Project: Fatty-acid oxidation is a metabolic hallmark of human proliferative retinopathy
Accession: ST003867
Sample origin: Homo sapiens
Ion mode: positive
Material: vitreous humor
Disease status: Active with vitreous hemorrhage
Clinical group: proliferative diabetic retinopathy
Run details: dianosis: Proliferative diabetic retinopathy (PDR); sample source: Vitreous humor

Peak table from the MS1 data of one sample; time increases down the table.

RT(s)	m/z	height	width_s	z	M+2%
179	192.032	4.0e5	35	-	-
181	85.076	5.1e5	5	-	-
181	152.005	2.3e5	33	-	-
181	196.085	9.8e4	11	-	-
182	295.048	4.7e5	36	1	-
182	173.044	2.9e5	14	-	-
182	191.055	2.8e5	15	-	-
182	143.034	2.2e5	14	-	-
182	325.249	1.5e5	14	-	-
182	120.011	5.0e5	36	-	-
182	81.045	1.8e5	2	-	-
182	166.050	1.1e5	12	-	-
182	114.032	1.0e5	5	-	-
183	124.043	3.5e5	14	-	-
183	199.063	1.4e5	16	-	-
183	372.129	1.4e5	18	-	-
184	183.042	1.8e5	3	-	-
184	197.128	3.0e5	13	-	-
184	154.086	2.6e5	17	-	-
184	195.032	1.1e5	26	-	-
185	546.400	1.1e5	18	1	-
185	277.118	3.6e5	18	-	-
185	153.003	1.6e5	31	-	-
185	246.097	1.6e5	30	-	-
186	232.082	1.5e5	37	-	-
187	172.097	2.2e5	24	-	-
188	202.107	6.0e5	13	1	-
188	342.103	5.7e5	17	1	-
188	144.102	2.4e5	27	-	-
188	166.053	1.8e5	22	-	-
188	528.234	1.8e5	21	1	-
188	113.032	1.3e5	13	-	-
188	90.055	1.2e5	13	-	-
189	211.144	7.7e5	17	-	-
190	165.112	1.3e5	15	-	-
190	184.097	2.5e5	16	-	-
191	332.134	3.0e5	21	-	-
191	82.053	2.7e5	3	-	-
191	123.079	2.4e5	3	-	-
191	115.039	2.4e5	20	-	-
191	366.067	1.9e5	3	-	-
192	124.087	1.8e6	33	-	-
192	154.061	1.2e5	17	-	-
192	259.189	6.8e5	12	1	-
192	246.080	1.1e5	19	-	-
193	216.147	1.4e5	16	-	-
193	114.032	1.2e5	10	-	-
193	186.076	1.8e5	42	-	-
194	245.077	1.1e6	19	-	-
194	194.048	4.3e5	15	-	-
194	133.050	3.0e5	20	-	-
194	156.065	1.7e5	18	-	-
195	130.050	2.9e5	17	-	-
195	214.071	1.2e5	47	-	-
195	154.050	1.1e5	14	-	-
195	123.080	1.4e5	4	-	-
196	85.076	2.2e5	4	-	-
196	88.039	1.4e5	18	-	-
196	194.102	1.1e5	17	-	-
197	347.124	1.8e6	25	-	-
197	168.066	2.6e5	53	-	-
197	174.136	2.0e5	18	-	-
197	228.160	1.1e5	21	-	-
197	130.065	1.3e5	25	-	-
198	111.020	4.6e5	42	-	-
199	152.065	2.0e5	118	-	-
199	359.254	1.0e5	16	-	-
199	123.080	1.2e5	2	-	-
200	85.076	1.5e5	3	-	-
200	128.071	1.5e5	21	-	-
200	124.087	1.3e6	3	-	-
200	224.092	1.5e5	18	-	-
201	142.025	5.4e5	87	-	-
201	348.127	2.9e5	25	-	-
202	182.075	4.3e5	13	1	-
202	214.085	1.3e5	23	-	-
202	123.080	1.3e5	4	-	-
204	124.087	1.5e6	14	-	-
204	112.018	2.0e5	37	-	-
204	166.086	1.1e5	20	-	-
206	170.081	5.5e5	18	1	-
206	212.165	6.5e5	19	1	-
206	150.068	6.1e5	118	-	-
207	186.981	2.0e5	48	-	-
207	142.086	1.1e5	18	-	-
207	399.022	1.1e5	24	-	-
207	99.512	1.5e5	29	-	-
207	143.959	1.3e5	43	-	-
207	141.983	9.9e4	46	-	-
208	123.080	2.3e5	5	-	-
208	140.996	1.5e5	50	-	-
208	152.071	5.4e5	18	-	-
208	370.078	1.6e5	14	-	-
208	214.084	1.0e5	13	-	-
209	184.986	5.3e5	52	1	-
210	238.107	3.4e5	15	-	-
210	231.067	3.0e5	15	-	-
210	249.078	2.3e5	15	-	-
210	267.108	2.1e5	15	-	-
210	160.133	1.7e5	16	-	-
